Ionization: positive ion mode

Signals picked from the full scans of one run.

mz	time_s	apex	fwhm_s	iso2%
566.711	1069	4.4e1	4	-
182.970	1070	3.3e2	2	-
125.965	1070	5.6e1	3	-
303.885	1070	1.7e2	4	-
243.887	1070	1.3e2	5	-
169.981	1070	7.5e1	4	-
165.983	1070	6.1e1	5	-
370.830	1070	5.2e1	3	-
270.888	1071	1.1e2	7	-
420.795	1071	6.0e1	4	-
254.912	1072	6.4e1	7	-
171.996	1072	5.4e1	3	-
112.957	1072	4.1e1	7	-
241.884	1073	5.1e2	6	-
239.891	1073	7.7e1	4	-
313.819	1073	4.5e1	3	-
131.932	1073	1.0e2	3	-
174.958	1073	7.6e1	3	-
253.910	1073	5.3e1	5	-
293.861	1073	5.2e1	3	-
272.876	1073	4.5e1	4	-
172.959	1074	1.2e2	4	-
358.809	1074	4.7e1	3	-
199.983	1075	5.3e1	6	-
158.960	1075	4.9e2	20	-
169.978	1075	6.3e1	8	-
184.982	1075	5.6e1	9	-
128.953	1076	1.8e2	18	-
303.889	1076	9.4e1	4	-
156.971	1076	5.5e1	7	-
112.961	1076	5.0e1	10	-
182.985	1077	2.2e2	15	-
110.018	1077	2.0e2	19	-
154.988	1077	1.8e2	8	-
159.969	1077	9.3e1	25	-
147.969	1077	7.7e1	12	-
304.892	1077	4.9e1	12	-
182.981	1077	2.2e2	6	-
149.959	1077	5.5e1	5	-
453.782	1078	8.4e1	9	-
512.828	1078	4.7e1	10	-
494.809	1078	4.4e1	4	-
130.967	1078	2.5e2	21	-
111.980	1078	1.1e2	11	-
408.788	1078	8.4e1	5	-
275.891	1078	7.0e1	6	-
171.994	1078	6.3e1	13	-
145.930	1078	4.1e1	6	-
141.956	1080	6.6e2	48	-
113.961	1080	5.9e2	26	-
258.887	1080	2.0e2	22	-
142.964	1081	7.9e1	21	-
259.890	1082	5.0e1	7	-
287.890	1082	1.6e2	18	-
139.964	1083	7.2e1	8	-
143.961	1083	5.3e1	12	-
115.966	1083	4.8e1	15	-
363.794	1084	8.5e1	9	-
111.975	1084	9.5e1	10	-
259.893	1084	5.3e1	3	-
246.864	1085	1.8e2	19	-
139.966	1086	9.0e1	26	-
363.791	1087	6.9e1	8	-
142.961	1093	6.5e1	4	-
159.970	1102	4.4e1	8	-
143.960	1112	4.6e1	10	-
139.964	1117	4.5e1	5	-
143.959	1120	4.5e1	6	-
139.968	1123	4.2e1	10	-
118.944	1123	4.5e1	51	-
186.958	1125	4.0e1	10	-
130.968	1129	5.5e1	13	-
143.962	1131	4.3e1	4	-
128.954	1134	4.3e1	6	-
143.960	1138	4.9e1	8	-
145.935	1139	4.7e1	14	-
145.932	1144	5.2e1	5	-
128.953	1157	4.6e1	7	-
135.946	1159	4.3e1	33	-
113.963	1166	5.4e1	9	-
